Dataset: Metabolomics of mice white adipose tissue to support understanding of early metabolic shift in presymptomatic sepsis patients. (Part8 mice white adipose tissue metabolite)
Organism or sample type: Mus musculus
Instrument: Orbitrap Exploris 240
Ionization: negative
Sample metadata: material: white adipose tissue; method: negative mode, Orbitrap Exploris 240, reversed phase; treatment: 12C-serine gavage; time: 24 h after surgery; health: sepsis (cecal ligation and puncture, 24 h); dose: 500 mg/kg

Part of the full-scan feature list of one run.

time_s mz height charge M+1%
551 100.934 1.6e6 - -
551 489.214 2.0e5 - -
552 397.227 1.1e6 1 21
556 68.996 1.4e6 - -
556 398.072 5.9e5 1 21
556 408.101 3.7e5 1 19
556 709.991 2.0e5 1 31
556 421.078 1.8e5 1 16
557 441.253 7.0e5 1 20
561 100.934 1.6e6 - -
562 485.279 4.4e5 1 32
566 293.179 1.8e6 1 16
566 68.996 1.2e6 - -
566 529.306 2.6e5 1 38
567 325.184 4.5e6 1 20
567 393.172 3.0e5 1 25
569 68.996 1.2e6 - -
569 573.332 2.1e5 1 35
573 68.996 1.2e6 - -
577 125.873 1.5e6 - -
578 100.934 1.0e6 - -
586 100.934 1.0e6 - -
589 100.934 9.6e5 - -
596 100.934 1.7e6 - -
597 337.206 8.6e5 1 17
599 606.039 4.6e5 1 43
599 596.010 2.1e5 1 52
602 100.934 9.8e5 - -
602 339.200 2.0e6 1 21
603 328.098 2.4e5 1 27
604 68.996 1.3e6 - -
615 100.934 1.8e6 - -
615 125.873 1.5e6 - -
616 381.232 4.6e5 1 17
618 100.934 9.7e5 - -
623 100.934 9.6e5 - -
627 135.902 2.6e6 - -
627 145.931 2.6e6 - -
627 100.934 1.7e6 - -
627 68.996 1.1e6 - -
628 425.258 2.9e5 1 26
632 68.996 1.1e6 - -
632 100.934 9.5e5 - -
636 469.284 2.2e5 1 21
637 100.934 1.6e6 - -
642 68.996 1.2e6 - -
645 100.934 1.0e6 - -
651 68.996 1.1e6 - -
654 68.996 1.1e6 - -
656 100.934 1.7e6 - -
665 68.996 1.1e6 - -
666 100.934 1.7e6 - -
672 68.996 1.1e6 - -
677 100.934 1.8e6 - -
686 100.934 1.8e6 - -
687 133.907 1.8e5 - -
688 68.996 1.2e6 - -
691 68.996 1.1e6 - -
696 100.934 1.7e6 - -
700 91.912 1.7e5 - -
706 100.934 1.9e6 - -
710 68.996 1.1e6 - -
714 100.934 1.1e6 - -
716 100.934 1.8e6 - -
719 68.996 1.1e6 - -
720 100.934 1.1e6 - -
724 68.996 1.1e6 - -
726 100.934 1.7e6 - -
734 68.996 1.1e6 - -
736 100.934 1.8e6 - -
737 145.931 2.8e6 - -
740 68.996 1.1e6 - -
743 68.996 1.1e6 - -
744 102.949 4.1e5 - -
746 100.934 1.5e6 - -
756 100.934 1.8e6 - -
765 135.902 2.7e6 - -
765 100.934 1.7e6 - -
771 68.996 1.0e6 - -
771 100.934 1.0e6 - -
773 68.996 1.1e6 - -
776 100.934 1.8e6 - -
780 68.996 1.2e6 - -
781 454.135 2.9e5 1 29
781 464.164 2.5e5 1 26
784 68.996 1.1e6 - -
808 68.996 1.1e6 - -
815 68.996 1.1e6 - -
819 68.996 1.1e6 - -
824 68.996 1.0e6 - -
826 100.934 1.8e6 - -
831 68.996 1.1e6 - -
845 68.996 1.2e6 - -
850 68.996 1.0e6 - -
856 100.934 2.1e6 - -
858 68.996 1.3e6 - -
864 460.213 1.5e5 - -
865 464.164 2.0e5 1 27
865 454.135 1.6e5 - -
866 412.192 5.5e5 - -
866 474.193 2.9e5 1 25
868 68.996 1.3e6 - -
868 413.195 1.7e5 - -
868 450.185 1.6e5 - -
876 68.996 1.2e6 - -
883 68.996 1.2e6 - -
887 100.934 2.1e6 - -
887 133.907 1.9e5 - -
889 145.931 3.0e6 - -
894 68.996 1.1e6 - -
